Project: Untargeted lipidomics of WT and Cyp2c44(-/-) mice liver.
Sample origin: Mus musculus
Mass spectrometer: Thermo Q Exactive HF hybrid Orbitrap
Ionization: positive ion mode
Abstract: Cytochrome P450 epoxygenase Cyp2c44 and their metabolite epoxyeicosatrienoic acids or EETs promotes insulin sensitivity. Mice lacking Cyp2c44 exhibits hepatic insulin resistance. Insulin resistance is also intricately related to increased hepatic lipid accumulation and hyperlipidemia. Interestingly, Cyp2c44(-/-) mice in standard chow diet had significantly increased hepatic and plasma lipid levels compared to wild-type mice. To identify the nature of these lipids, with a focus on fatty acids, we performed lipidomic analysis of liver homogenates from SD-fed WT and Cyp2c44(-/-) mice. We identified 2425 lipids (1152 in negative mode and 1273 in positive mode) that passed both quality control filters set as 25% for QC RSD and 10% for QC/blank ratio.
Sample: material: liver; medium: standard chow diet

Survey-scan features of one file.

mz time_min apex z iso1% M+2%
215.0928 0.06 5.0e6 - - -
216.0852 0.12 2.2e6 - - -
247.1688 0.15 1.7e6 - - -
376.3412 0.17 1.4e6 - - -
264.2399 0.21 2.3e6 - - -
227.1275 0.23 2.0e6 - - -
231.1160 0.23 1.4e6 - - -
233.1897 0.31 1.0e6 - - -
240.1591 0.33 1.1e6 - - -
288.2893 0.33 9.2e5 - - -
301.2926 0.34 2.2e6 - - -
255.1589 0.36 1.0e6 - - -
271.2627 0.40 7.3e6 - - -
219.1377 0.42 1.4e6 - - -
232.1773 0.42 1.0e6 - - -
245.1896 0.42 9.3e5 - - -
285.2782 0.44 3.6e6 1 21 -
299.2935 0.44 2.5e6 - - -
207.1740 0.44 2.1e6 - - -
245.1532 0.44 1.5e6 - - -
225.2209 0.44 1.2e6 - - -
239.2366 0.45 7.0e6 - - -
265.2522 0.45 4.8e6 - - -
237.2210 0.45 2.7e6 - - -
253.2159 0.45 2.3e6 - - -
245.2260 0.45 2.1e6 1 21 -
267.2679 0.45 1.6e6 - - -
239.2002 0.45 1.4e6 1 19 -
324.2892 0.45 1.4e6 - - -
251.2003 0.45 9.0e5 - - -
247.2417 0.45 9.0e5 - - -
223.1326 0.47 6.8e6 - - -
211.1325 0.47 6.0e6 - - -
231.1740 0.47 5.3e6 - - -
221.1533 0.47 5.0e6 - - -
235.1690 0.47 4.9e6 - - -
205.1220 0.47 3.4e6 - - -
237.1846 0.47 3.4e6 - - -
213.1634 0.47 2.9e6 - - -
263.1638 0.47 2.7e6 1 19 -
272.2580 0.47 2.7e6 - - -
271.2264 0.47 2.4e6 1 19 -
211.1688 0.47 2.4e6 - - -
237.1482 0.47 2.3e6 - - -
233.1533 0.47 2.1e6 - - -
225.1846 0.47 2.0e6 - - -
265.1794 0.47 2.0e6 1 20 -
236.2006 0.47 1.9e6 - - -
241.1431 0.47 1.8e6 - - -
239.1638 0.47 1.6e6 1 17 -
256.2631 0.47 1.6e6 1 17 -
239.1276 0.47 1.5e6 - - -
274.2736 0.47 1.5e6 1 20 -
272.2662 0.47 1.4e6 - - -
235.1326 0.47 1.2e6 - - -
246.1697 0.47 1.2e6 - - -
249.1845 0.47 9.5e5 - - -
209.1532 0.49 9.3e6 - - -
201.1633 0.49 8.8e6 - - -
219.1741 0.49 8.2e6 - - -
221.1897 0.49 6.5e6 - - -
259.2053 0.49 5.4e6 1 21 -
205.1583 0.49 4.8e6 - - -
241.1947 0.49 3.5e6 1 20 -
209.1169 0.49 2.8e6 - - -
269.2108 0.49 2.6e6 - - -
223.1689 0.49 2.5e6 - - -
251.1639 0.49 2.3e6 - - -
242.1747 0.49 2.1e6 - - -
221.1170 0.49 1.9e6 - - -
227.2002 0.49 1.9e6 - - -
213.1845 0.49 1.8e6 1 15 -
238.2162 0.49 1.7e6 - - -
249.1482 0.49 1.7e6 - - -
227.1638 0.49 1.6e6 - - -
241.2158 0.49 1.6e6 - - -
253.1432 0.49 1.2e6 - - -
253.1795 0.49 1.2e6 - - -
267.1950 0.49 1.1e6 - - -
285.2057 0.49 1.0e6 - - -
265.1431 0.49 9.1e5 - - -
241.1796 0.49 8.9e5 - - -
269.2471 0.51 2.8e6 - - -
231.2104 0.51 1.1e6 - - -
266.2556 0.51 1.0e6 - - -
221.1396 0.53 3.5e6 - - -
217.1583 0.53 2.0e6 - - -
318.1914 0.58 3.4e6 - - -
290.1600 0.58 1.9e6 - - -
304.1757 0.58 1.8e6 - - -
288.1808 0.58 1.6e6 1 11 -
274.1651 0.58 1.6e6 1 13 -
262.1650 0.58 1.3e6 - - -
260.1495 0.58 1.2e6 - - -
316.1757 0.58 1.1e6 - - -
278.1600 0.58 9.8e5 - - -
272.1495 0.60 1.1e6 - - -
202.2164 0.63 1.8e6 - - -
203.2232 0.88 2.5e6 1 11 -
485.3582 1.24 1.2e6 - - -
